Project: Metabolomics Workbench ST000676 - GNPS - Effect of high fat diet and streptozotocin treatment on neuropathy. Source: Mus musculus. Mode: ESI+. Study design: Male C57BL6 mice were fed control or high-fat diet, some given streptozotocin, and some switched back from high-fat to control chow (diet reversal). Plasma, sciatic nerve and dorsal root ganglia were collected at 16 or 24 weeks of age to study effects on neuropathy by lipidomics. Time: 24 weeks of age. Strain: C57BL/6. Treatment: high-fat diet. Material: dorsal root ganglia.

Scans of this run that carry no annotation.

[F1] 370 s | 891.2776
                 MZ  Relative intensity
            59.0622                  61
           184.0721                  30
           613.5556                  45
           614.5613                 145
           706.5861                  32
           717.5903                  23
           806.5580                  13
           832.5845                  52
           833.5831                 266
           874.5870                  66
           891.2795                 999

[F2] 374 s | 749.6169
                 MZ  Relative intensity
           184.0731                 233
           185.0780                  15
           361.2724                   8
           362.2798                  16
           389.2651                  10
           563.5452                  12
           564.5418                 118
           608.4965                   8
           608.5710                   8
           680.5011                   7
           739.5854                  17
           749.6098                 999

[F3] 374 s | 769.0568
                 MZ  Relative intensity
           184.0704                 303
           579.5181                  50
           599.5015                 269
           622.4868                  52
           625.5170                 414
           626.4971                  52
           626.5153                 101
           627.5226                 999
           628.5434                 144
           640.9126                  80
           732.5543                 111
           732.5929                  85
           733.5731                 113
           750.5828                  57
           751.5865                  86
           758.5719                 952
           769.0583                 892

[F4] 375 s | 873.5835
                 MZ  Relative intensity
           184.0708                  37
           613.5555                 999
           688.6412                  79
           758.5737                 295
           776.6559                  40
           839.6122                  39
           873.5706                 267

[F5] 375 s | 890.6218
                 MZ  Relative intensity
           184.0724                  79
           613.5570                 515
           630.5551                  93
           705.5814                 139
           832.5862                 999
           873.5898                 206
           890.6253                 370

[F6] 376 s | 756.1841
                 MZ  Relative intensity
           146.9797                  43
           184.0732                 999
           264.2671                 235
           282.2768                  41
           341.2965                  45
           550.4871                  46
           571.4826                 175
           576.5746                 332
           587.5588                  36
           597.4672                  36
           597.5103                  48
           627.5244                 211
           627.5581                 135
           685.5302                  51
           731.5858                  66
           738.6026                 209
           738.6331                 332
           754.1204                  54
           754.5391                 185

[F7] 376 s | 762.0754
                 MZ  Relative intensity
           124.9993                  34
           184.0733                 999
           185.0761                 312
           186.0769                 246
           352.3955                  38
           564.5421                  47
           577.5211                 205
           582.5657                  34

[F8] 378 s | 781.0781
                 MZ  Relative intensity
           146.9812                 131
           184.0742                 345
           575.5091                 216
           576.5077                 149
           597.4866                 858
           598.4874                 420
           598.5239                  33
           721.4775                 999
           722.4803                 575
           722.5698                  46
           758.5556                  60
           759.5837                  41
           778.0673                  67

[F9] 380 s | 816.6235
                 MZ  Relative intensity
           184.0721                 125
           631.5621                 310
           675.5321                  33
           758.5703                 999

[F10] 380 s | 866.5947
                 MZ  Relative intensity
           184.0727                  98
           681.5818                 646
           808.5861                 999
           866.6038                 577

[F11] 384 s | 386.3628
                 MZ  Relative intensity
            58.0674                  87
           310.3472                 999
           369.3912                 387
           386.3661                 583

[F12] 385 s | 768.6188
                 MZ  Relative intensity
           340.2932                  42
           579.5358                 999
           625.5197                  64
           626.5226                 105
           627.5275                 676
           751.5511                  83

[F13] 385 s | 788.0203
                 MZ  Relative intensity
           184.0726                 506
           185.0762                 166
           186.0766                 128
           603.5336                 999

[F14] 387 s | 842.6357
                 MZ  Relative intensity
           184.0729                 115
           657.5735                 122
           701.5458                  42
           784.5861                 999
           842.6286                 275

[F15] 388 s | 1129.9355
                 MZ  Relative intensity
           340.3925                 221
           605.5505                 274
           649.5233                  13
           718.5727                   9
           790.5638                 258
          1129.9481                 999

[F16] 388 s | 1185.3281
                 MZ  Relative intensity
           605.5464                 999
           606.5600                 157
           626.5175                  93
           766.5549                 220
           767.5635                  44
           790.5532                 619
           790.5793                 119
           791.5703                  45
           809.5952                  68
          1150.3982                 108
          1185.3153                 310

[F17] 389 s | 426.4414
                 MZ  Relative intensity
            57.0726                  60
            59.0630                 434
           285.2459                 247
           338.3731                 147
           338.3990                 147
           368.3840                 999
           368.4026                 153
           368.4121                  51
           376.2863                 155
           391.3908                 210
           409.3807                 377

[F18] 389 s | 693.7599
                 MZ  Relative intensity
           184.0735                 269
           185.0756                  47
           340.3924                 999
           578.5214                 322
           693.7595                 171

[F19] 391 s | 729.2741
                 MZ  Relative intensity
           184.0610                  41
           184.0707                 269
           184.0866                  62
           252.2639                  73
           264.2675                  74
           265.2680                 183
           265.2750                  48
           266.2693                 124
           266.2805                 112
           267.2817                  75
           283.2816                 167
           285.2937                 103
           302.3117                 106
           339.2940                 112
           340.2917                 169
           340.3907                  84
           390.2717                  60
           530.5439                 105
           547.5262                 250
           548.5381                 531
           549.5414                 999
           550.5507                 107
           566.5490                 236
           566.5754                  36
           567.5408                 265
           567.5590                 517
           588.5115                 130

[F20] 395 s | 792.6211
                 MZ  Relative intensity
           184.0732                 281
           605.5514                  62
           606.5551                  86
           607.5584                 405
           651.5359                 362
           734.5720                 999

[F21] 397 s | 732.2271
                 MZ  Relative intensity
           184.0735                 999
           185.0760                 122
           591.5286                  86
           714.5989                  30

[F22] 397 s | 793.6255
                 MZ  Relative intensity
           184.0733                 984
           185.0766                 133
           365.3050                  32
           606.5564                 180
           607.5598                 130
           608.5582                 492
           651.5411                  71
           652.5381                 917
           734.5767                  91
           735.5756                 999

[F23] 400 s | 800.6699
                 MZ  Relative intensity
           184.0720                  54
           264.2687                 178
           282.2753                  42
           413.3013                  47
           602.5865                 208
           615.5752                  32
           620.5917                 390
           638.5817                  32
           659.5371                  73
           741.4444                  56
           741.4891                  50
           782.6543                 999

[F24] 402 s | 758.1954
                 MZ  Relative intensity
           184.0728                 999
           185.0760                  43

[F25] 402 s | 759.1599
                 MZ  Relative intensity
           184.0720                 999
           185.0756                 156
           478.3165                  40
           605.5461                 141
           734.5735                  91
           741.6194                  38
           756.5580                  81
           757.5613                  36

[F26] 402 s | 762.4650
                 MZ  Relative intensity
            86.0979                  34
           124.9996                  73
           184.0726                 999
           185.0752                 521
           186.0772                 288
           760.1542                 123

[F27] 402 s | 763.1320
                 MZ  Relative intensity
           124.9995                  42
           184.0727                 999
           185.0757                 333
           186.0769                 173

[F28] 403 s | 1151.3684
                 MZ  Relative intensity
           184.0726                  60
           760.5879                 678
           761.5818                  67
           782.5690                 999
           783.5847                  45
          1151.3676                 651

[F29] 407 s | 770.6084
                 MZ  Relative intensity
           184.0730                 130
           262.2532                  61
           560.5396                  23
           572.5397                 130
           590.5505                 176
           627.5386                  46
           628.5410                  70
           629.5420                 526
           752.6041                 370
           770.5990                 999

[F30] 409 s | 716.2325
                 MZ  Relative intensity
           516.4461                  76
           575.4954                 999
           575.5276                 262
           575.5477                 161
           577.5244                 303
           601.5065                 289
           601.5248                 247
           601.5552                  41

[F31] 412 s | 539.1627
                 MZ  Relative intensity
           147.0639                  43
           148.0655                  26
           223.0807                  18
           224.0789                  20
           264.2673                 252
           265.2703                 233
           281.0504                 101
           282.0526                 192
           282.2822                  25
           283.0492                 197
           283.2827                  21
           284.0484                 165
           327.9648                  30
           328.9684                  27
           329.9589                  27
           344.0166                  35
           416.0399                  22
           417.0386                  41
           418.0340                 122
           491.4984                  21
           503.5037                  37
           506.1074                 256
           520.5073                 111
           521.5108                 566
           522.1383                 218
           539.1621                 999

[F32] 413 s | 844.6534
                 MZ  Relative intensity
           184.0724                 109
           659.5977                 478
           703.5651                 226
           786.6017                 999

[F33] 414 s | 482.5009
                 MZ  Relative intensity
            59.0640                 102
           320.2958                  30
           320.3121                  26
           338.3789                  26
           340.3578                 119
           341.2986                  34
           341.3174                  31
           352.3974                  36
           356.3936                  18
           424.4557                 450
           424.4881                  20
           426.4341                  99
           433.4062                  20
           464.4395                  52
           465.4359                  77
           465.4724                 153
           482.5033                 999

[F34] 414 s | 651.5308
                 MZ  Relative intensity
           159.1146                   5
           266.2815                   6
           267.2792                   6
           284.2937                   7
           285.3069                  14
           341.3078                   7
           632.6284                  13
           633.6378                 110
           649.4409                   5
           651.5356                 999

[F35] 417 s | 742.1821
                 MZ  Relative intensity
           184.0748                 133
           264.2691                 136
           269.2315                  92
           287.2444                  95
           308.2881                  33
           341.3094                  69
           421.2921                  77
           544.5601                  98
           562.5321                  66
           562.5605                 243
           580.5691                  45
           601.5245                 999
           603.5378                  57
           627.5325                 783
           627.5782                  35
           683.4943                 553
           683.5204                  49
           724.5929                 523
           724.6179                  50
           724.6445                  50
           725.5112                 339

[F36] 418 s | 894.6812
                 MZ  Relative intensity
           184.0718                  77
           652.6469                  41
           709.6108                 247
           814.7013                  53
           836.6157                 999

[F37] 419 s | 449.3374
                 MZ  Relative intensity
            59.0636                 470
           368.3492                  67
           431.4161                  36
           431.4351                  18
           449.3360                 999

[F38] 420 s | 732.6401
                 MZ  Relative intensity
           184.0728                 612
           185.0764                  43
           284.2923                  40
           285.2422                  54
           285.2980                  51
           311.2567                 238
           313.2726                 252
           339.2906                  57
           534.5596                  34
           535.5079                 810
           550.5554                 127
           551.5605                 241
           552.5622                 706
           553.5178                 608
           568.5648                 145
           569.5707                 396
           570.5739                 999
           577.5231                  33
           591.5344                 886
           714.6049                  32

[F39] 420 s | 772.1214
                 MZ  Relative intensity
           184.0727                 295
           341.3060                  39
           343.3094                  50
           574.5687                  34
           592.5671                 505
           603.5410                  39
           610.5803                 866
           627.5403                 121
           628.5167                  45
           628.5422                  89
           629.5456                 203
           630.5494                 999
           631.5558                 572

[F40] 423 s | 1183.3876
                 MZ  Relative intensity
           190.0803                  36
           289.1497                 112
           402.2341                  49
           515.2635                  35
           588.3152                  63
           614.3312                  77
           713.3948                  39
           716.3794                  49
           831.0326                  70
           831.5350                  34
           887.5783                  84
           902.4703                  38
           915.4968                  43
           937.1102                 156
           937.6233                  41
           993.6530                 123
           994.1563                  75
          1006.6577                  29
          1014.5577                  53
          1050.1938                 148
          1050.6971                  76
          1087.3374                 105
          1087.6699                 121
          1120.3621                 407
          1120.6975                 538
          1123.7224                 113
          1124.2289                  74
          1139.3611                  54
          1139.7075                 108
          1161.6560                  32
          1173.2616                 179
          1173.7609                 120
          1177.3746                  31
          1177.7155                 112
          1178.0488                 158
          1183.3855                 999
